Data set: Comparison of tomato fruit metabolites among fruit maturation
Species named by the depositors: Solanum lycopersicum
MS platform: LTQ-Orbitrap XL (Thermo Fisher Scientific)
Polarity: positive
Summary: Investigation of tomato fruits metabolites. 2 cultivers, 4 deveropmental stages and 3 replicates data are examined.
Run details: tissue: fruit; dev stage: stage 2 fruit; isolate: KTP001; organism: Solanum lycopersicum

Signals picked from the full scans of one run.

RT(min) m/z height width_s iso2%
59.20 311.001 1.2e5 2695 -
59.23 585.477 2.5e5 57 -
59.23 699.525 3.6e4 27 -
59.26 327.112 5.7e4 11 -
59.29 578.007 3.4e4 15 -
59.32 199.295 6.4e4 32 -
59.32 578.035 3.6e4 15 -
59.39 577.989 4.1e4 7 -
59.39 577.924 4.1e4 7 -
59.50 479.394 8.3e4 56 -
59.50 811.418 7.8e4 41 -
59.50 630.506 4.5e4 54 -
59.50 327.201 4.3e4 57 -
59.53 353.324 9.7e4 23 -
59.56 235.184 7.9e4 19 -
59.59 283.175 5.7e4 65 -
59.62 327.126 5.1e4 15 -
59.62 578.233 3.8e4 17 -
59.67 611.473 4.6e4 51 -
59.70 578.344 3.2e4 14 -
59.70 578.263 3.2e4 21 -
59.79 327.118 5.9e4 21 -
59.79 586.480 5.0e4 50 -
59.82 239.149 8.4e4 64 -
59.82 235.176 7.1e4 31 -
59.82 567.447 5.3e4 54 -
59.85 199.295 6.3e4 33 -
59.85 327.111 4.5e4 18 -
59.88 540.947 4.8e4 14 -
59.88 436.400 4.5e4 52 -
59.88 818.412 3.5e4 23 -
59.97 578.286 3.5e4 58 -
59.97 1123.678 3.3e4 63 -
60.00 195.123 1.1e5 73 -
60.00 327.125 6.6e4 16 -
60.03 523.420 6.1e4 54 -
60.09 327.134 5.6e4 19 -
60.16 127.039 1.4e5 107 -
60.22 435.368 1.4e5 68 -
60.22 235.184 7.7e4 6 -
60.22 409.372 5.6e4 66 -
60.28 378.044 3.6e4 17 -
60.28 578.351 3.5e4 25 -
60.31 578.275 4.1e4 13 -
60.34 327.128 3.7e4 17 -
60.38 392.345 7.7e4 60 -
60.41 107.070 6.2e4 62 -
60.41 327.116 4.2e4 10 -
60.41 578.501 3.7e4 15 -
60.41 578.366 3.6e4 40 -
60.41 578.401 3.3e4 23 -
60.47 327.120 5.7e4 10 -
60.47 540.612 4.8e4 41 -
60.54 151.097 1.7e5 71 -
60.54 347.316 1.6e5 60 -
60.57 364.342 1.8e5 55 -
60.57 235.177 1.0e5 8 -
60.57 235.175 5.3e4 27 -
60.57 392.373 4.5e4 53 -
60.67 578.160 4.1e4 10 -
60.70 327.109 4.9e4 23 -
60.70 199.298 3.8e4 13 -
60.76 303.289 4.0e4 47 -
60.80 578.298 3.9e4 10 -
60.83 578.411 4.3e4 67 -
60.86 327.118 3.5e4 9 -
60.89 199.293 5.8e4 32 -
60.89 235.175 4.5e4 22 -
60.89 578.444 3.6e4 11 -
60.92 327.099 6.0e4 14 -
60.92 110.020 4.1e4 9 -
60.95 578.427 3.6e4 9 -
60.98 578.394 3.2e4 20 -
61.00 235.187 7.4e4 19 -
61.03 199.296 7.0e4 60 -
61.03 578.318 3.9e4 35 -
61.03 390.313 3.2e4 30 -
61.09 352.321 3.9e4 23 -
61.11 282.270 4.1e4 14 -
61.11 578.308 3.3e4 13 -
61.14 327.103 5.5e4 31 -
61.14 190.058 3.6e4 46 -
61.14 190.052 3.5e4 41 -
61.14 190.045 3.5e4 41 -
61.14 190.042 3.3e4 41 -
61.14 190.038 3.2e4 39 -
61.14 190.071 3.2e4 54 -
61.17 247.242 2.0e5 21 -
61.17 327.093 3.8e4 13 -
61.17 181.130 3.3e4 19 -
61.17 123.117 3.2e4 30 -
61.19 282.284 1.2e5 24 -
61.19 235.184 9.4e4 18 -
61.19 282.274 8.1e4 21 -
61.19 563.551 4.1e4 13 -
61.19 578.446 3.4e4 14 -
61.25 199.298 5.1e4 10 -
61.25 266.123 4.1e4 10 -
61.25 282.271 3.9e4 11 -
61.27 109.101 3.9e4 140 -
61.30 190.068 3.5e4 56 -
61.33 199.301 5.8e4 13 -
61.33 327.106 5.4e4 12 -
61.33 190.061 3.7e4 48 -
61.33 190.065 3.7e4 46 -
61.33 578.381 3.5e4 37 -
61.33 190.049 3.3e4 44 -
61.33 190.078 3.2e4 50 -
61.38 225.112 3.2e4 18 -
61.41 578.303 3.6e4 14 -
61.41 578.170 3.2e4 13 -
61.44 199.301 6.4e4 24 -
61.53 578.219 3.3e4 19 -
61.60 199.299 6.5e4 29 -
61.60 327.125 4.8e4 19 -
61.60 235.169 3.3e4 17 -
61.63 378.044 3.7e4 23 -
61.63 578.246 3.4e4 19 -
61.69 235.176 5.7e4 38 -
61.72 372.347 4.8e4 23 -
61.72 1119.726 4.6e4 51 -
61.76 540.612 4.2e4 17 -
61.82 235.175 5.2e4 27 -
61.85 327.107 4.1e4 12 -
61.85 578.195 3.6e4 42 -
61.89 327.113 5.0e4 10 -
61.89 578.361 3.2e4 29 -
61.98 578.153 3.2e4 13 -
62.05 578.354 4.3e4 19 -
62.05 578.424 4.0e4 17 -
62.05 578.327 3.6e4 61 -
62.11 270.279 4.6e4 23 -
62.11 236.178 4.4e4 209 -
62.14 341.196 3.4e4 26 -
62.17 199.301 7.1e4 23 -
62.17 327.109 5.7e4 19 -
62.17 125.060 3.3e4 11 -
62.27 235.184 9.8e4 27 -
62.27 235.175 8.2e4 25 -
62.27 378.044 3.7e4 32 -
62.33 534.937 4.1e4 23 -
62.36 235.173 4.6e4 8 -
62.52 235.176 6.5e4 19 -
62.65 171.102 3.4e4 125 -
62.87 235.190 3.2e4 56 -
62.91 578.220 3.3e4 16 -
63.00 235.185 5.5e4 14 -
63.00 130.526 3.7e4 16 -
63.04 354.337 9.1e4 17 -
63.07 327.112 4.5e4 29 -
63.10 577.983 3.5e4 14 -
63.20 327.107 6.7e4 29 -
63.20 578.089 3.9e4 39 -
63.20 235.170 3.3e4 19 -
63.20 578.040 3.2e4 15 -
63.26 535.271 3.6e4 19 -
63.29 199.299 5.9e4 25 -
63.29 578.193 3.5e4 17 -
63.32 578.009 3.2e4 23 -
63.39 577.831 3.2e4 23 -
63.42 578.026 3.7e4 15 -
63.45 577.808 5.6e4 8 -
63.45 577.867 3.4e4 21 -
63.55 235.176 7.7e4 81 -
63.55 577.969 3.3e4 15 -
63.55 577.909 3.3e4 19 -
63.58 199.300 7.4e4 37 -
63.58 327.135 6.3e4 39 -
63.58 577.919 3.5e4 31 -
63.58 577.787 3.3e4 15 -
63.65 327.127 6.4e4 10 -
63.74 327.130 3.9e4 19 -
63.84 577.756 3.3e4 23 -
63.90 540.612 5.2e4 14 -
64.00 327.112 3.5e4 33 -
64.06 534.937 3.9e4 25 -
64.13 577.910 3.4e4 14 -
64.29 282.222 3.5e4 43 -
64.32 578.026 3.5e4 27 -
64.35 235.174 3.5e4 12 -
64.35 378.045 3.4e4 54 -
64.39 327.135 5.3e4 10 -
64.42 235.184 7.7e4 19 -
64.42 199.298 6.5e4 23 -
64.42 577.927 4.4e4 19 -
64.42 577.869 3.3e4 15 -
64.55 235.177 6.7e4 14 -
64.55 327.140 4.1e4 10 -
64.64 219.076 3.8e4 25 -
64.64 577.896 3.2e4 14 -
64.68 199.296 5.8e4 21 -
64.93 235.176 7.2e4 21 -
64.93 327.119 4.6e4 15 -
65.03 199.292 3.4e4 35 -
65.13 327.127 4.7e4 33 -
65.16 578.016 3.3e4 16 -
65.23 194.081 2.0e5 469 -
65.23 577.952 3.5e4 12 -
65.26 199.295 5.9e4 19 -
65.26 577.876 3.4e4 23 -
65.26 577.930 3.3e4 14 -
65.32 248.113 6.6e4 1622 -
65.39 554.176 4.9e4 18 26
65.39 327.151 4.6e4 16 -
65.42 371.101 8.8e4 18 -
65.42 235.186 4.8e4 52 -
65.42 235.172 4.1e4 17 -
65.42 811.919 3.4e4 35 -
65.45 513.405 5.5e4 29 -
65.49 327.145 6.5e4 21 -
65.49 578.024 3.2e4 31 -
65.55 327.156 3.7e4 19 -
65.58 327.163 4.6e4 10 -
65.58 577.953 3.4e4 14 -
65.65 238.071 9.8e4 1768 -
65.65 199.296 6.7e4 17 -
65.65 578.049 3.7e4 10 -
65.74 199.297 6.2e4 10 -
65.74 235.176 4.7e4 17 -
65.78 235.185 8.4e4 17 -
65.78 578.247 3.5e4 15 -
65.81 327.124 5.6e4 14 -
65.81 578.255 4.5e4 15 -
65.84 327.132 4.1e4 33 -
65.84 199.290 4.0e4 10 -
65.94 327.136 5.5e4 10 -
65.97 235.176 5.1e4 21 -
66.07 578.064 3.3e4 14 -
66.20 577.975 3.2e4 23 -
66.26 327.123 5.0e4 14 -
66.32 236.178 5.1e4 105 -
66.39 199.297 5.6e4 21 -
66.39 540.947 3.6e4 19 -
66.49 199.298 6.5e4 18 -
66.49 235.187 5.3e4 41 -
66.49 578.227 3.3e4 29 -
66.65 578.034 3.3e4 15 -
66.65 327.116 3.3e4 15 -
66.68 199.292 6.8e4 15 -
66.71 284.295 2.5e5 23 -
66.71 327.124 4.3e4 19 -
66.81 577.939 3.3e4 23 -
66.87 235.175 5.9e4 15 -
66.91 199.296 6.7e4 15 -
66.91 578.011 4.1e4 15 -
66.94 578.086 3.4e4 23 -
67.10 327.156 3.5e4 19 -
67.16 577.952 3.3e4 15 -
67.20 199.297 4.6e4 12 -
67.20 540.947 3.9e4 21 -
67.32 199.298 5.4e4 25 -
67.39 327.180 3.5e4 21 -
67.49 327.161 4.8e4 25 -
67.52 235.176 8.2e4 31 -
67.52 199.300 5.7e4 16 -
67.52 384.347 5.5e4 29 -
67.52 235.173 4.2e4 14 -
67.52 540.612 4.1e4 44 -
67.55 130.050 2.2e5 35 -
67.55 338.342 5.7e4 35 -
67.55 578.244 4.1e4 12 -
67.55 378.044 3.3e4 29 -
67.55 578.205 3.2e4 14 -
67.71 578.344 3.3e4 35 -
67.74 123.080 1.4e5 1266 -
67.74 235.184 9.0e4 25 -
67.74 310.310 7.0e4 21 -
67.78 235.176 8.2e4 19 -
67.87 578.364 3.4e4 21 -
67.90 199.296 4.0e4 8 -
67.90 327.136 3.2e4 15 -
67.97 199.301 5.4e4 29 -
67.97 578.156 3.2e4 6 -
68.00 327.152 4.6e4 15 -
68.10 199.301 5.5e4 31 -
68.13 577.924 4.2e4 16 -
68.16 327.132 3.3e4 19 -
68.29 130.050 2.3e5 437 -
68.29 327.137 4.6e4 10 -
68.33 199.302 6.2e4 27 -
68.33 327.147 4.3e4 47 -
68.42 818.413 3.5e4 33 -
68.49 534.937 5.6e4 12 -
68.52 235.176 8.0e4 21 -
68.62 540.612 4.9e4 21 -
68.71 578.186 3.6e4 10 -
68.75 235.176 7.5e4 12 -
68.75 578.254 3.3e4 19 -
68.78 327.146 4.3e4 6 -
68.84 327.159 5.4e4 15 -
68.87 199.297 5.1e4 6 -
68.91 577.976 3.9e4 10 -
68.94 199.301 7.0e4 31 -
68.94 578.132 3.6e4 27 -
68.97 327.149 5.0e4 23 -
68.97 578.074 3.8e4 35 -
68.97 578.013 3.6e4 14 -
69.07 327.138 4.2e4 12 -
69.13 235.184 8.8e4 16 -
69.30 327.120 4.9e4 10 -
69.39 327.136 4.7e4 10 -
69.43 235.176 7.1e4 10 -
69.43 235.176 6.3e4 45 -
69.43 199.303 6.0e4 54 -
69.43 378.045 3.3e4 16 -
69.56 327.131 4.6e4 12 -
69.59 577.996 3.7e4 27 -
69.62 327.125 4.6e4 23 -
69.65 578.034 3.3e4 8 -
69.78 535.271 4.6e4 11 -
69.94 577.850 3.3e4 15 -
69.97 199.305 5.6e4 11 -
70.00 327.134 4.5e4 19 -
70.00 578.140 3.3e4 27 -
70.07 235.188 3.6e4 15 -
70.10 235.176 3.8e4 11 -
70.13 199.306 4.6e4 27 -
70.13 641.270 4.0e4 25 -
70.16 534.937 4.5e4 17 -
70.16 786.601 3.6e4 155 -
70.41 199.309 5.4e4 6 -
70.41 577.942 3.3e4 19 -
70.48 578.180 3.5e4 19 -
70.51 199.307 6.0e4 26 -
70.51 327.134 5.3e4 15 -
70.57 235.176 7.7e4 17 -
70.76 327.123 4.3e4 44 -
70.82 231.106 4.9e4 138 -
70.82 578.170 3.6e4 17 -
70.85 327.130 4.4e4 10 -
70.92 760.577 1.1e5 145 -
70.95 540.947 5.8e4 15 -
71.05 327.143 4.0e4 13 -
71.11 235.175 1.0e5 13 -
71.11 199.309 4.5e4 29 -
71.11 541.281 3.5e4 40 -
71.14 578.186 3.2e4 12 -
71.21 199.314 6.8e4 11 -
71.21 327.138 5.2e4 12 -
71.21 235.169 3.3e4 29 -
71.24 307.991 3.2e4 23 -
71.27 235.176 6.1e4 12 -
71.33 327.131 4.2e4 10 -
71.37 628.195 4.5e4 17 -
71.63 235.176 7.1e4 23 -
71.63 235.189 3.6e4 42 -
71.63 818.413 3.3e4 25 -
71.66 540.612 5.8e4 40 -
71.72 199.318 5.9e4 23 -
71.75 327.149 5.0e4 19 -
71.75 578.089 3.2e4 29 -
71.82 199.316 5.3e4 15 -
71.88 235.186 3.2e4 12 -
71.92 327.157 3.2e4 41 -
72.05 235.176 6.3e4 23 -
72.14 199.320 5.5e4 23 -
72.18 535.271 3.9e4 18 -
72.27 327.175 4.5e4 14 -
72.31 327.164 5.1e4 19 -
72.34 327.179 4.7e4 12 -
72.40 534.937 3.8e4 14 -
72.44 235.185 7.9e4 16 -
72.44 327.146 3.8e4 21 -
72.57 235.176 6.8e4 27 -
72.57 199.321 5.8e4 16 -
72.69 327.139 4.4e4 31 -
72.76 147.031 7.8e4 3021 -
72.76 327.130 3.7e4 23 -
72.89 327.144 4.5e4 8 -
72.92 578.124 3.2e4 27 -
72.95 327.151 3.3e4 14 -
72.95 578.056 3.2e4 35 -
73.05 199.323 5.0e4 10 -
73.05 371.316 4.8e4 33 -
73.18 327.169 4.3e4 21 -
73.18 578.183 3.7e4 35 -
73.28 784.585 8.6e4 114 -
73.34 235.176 6.9e4 31 -
73.37 578.030 3.3e4 14 -
73.40 149.023 7.9e4 25 -
73.40 327.180 4.9e4 10 -
73.40 261.148 3.5e4 27 -
73.44 199.325 5.7e4 54 -
73.44 327.174 4.1e4 39 -
73.47 279.159 5.6e4 29 -
73.50 235.176 7.6e4 21 -
73.50 327.186 4.0e4 14 -
73.60 534.937 5.5e4 18 -
73.63 199.327 5.0e4 19 -
73.66 327.156 3.4e4 10 -
73.83 395.388 3.7e4 17 -
73.86 204.087 5.1e4 346 -
73.89 199.323 5.2e4 8 -
73.95 327.166 3.9e4 15 -
74.02 235.175 7.1e4 11 -
74.02 199.327 4.8e4 22 -
74.02 578.300 3.2e4 6 -
74.05 378.043 3.7e4 20 -
74.05 818.914 3.7e4 20 -
74.08 235.176 1.0e5 16 -
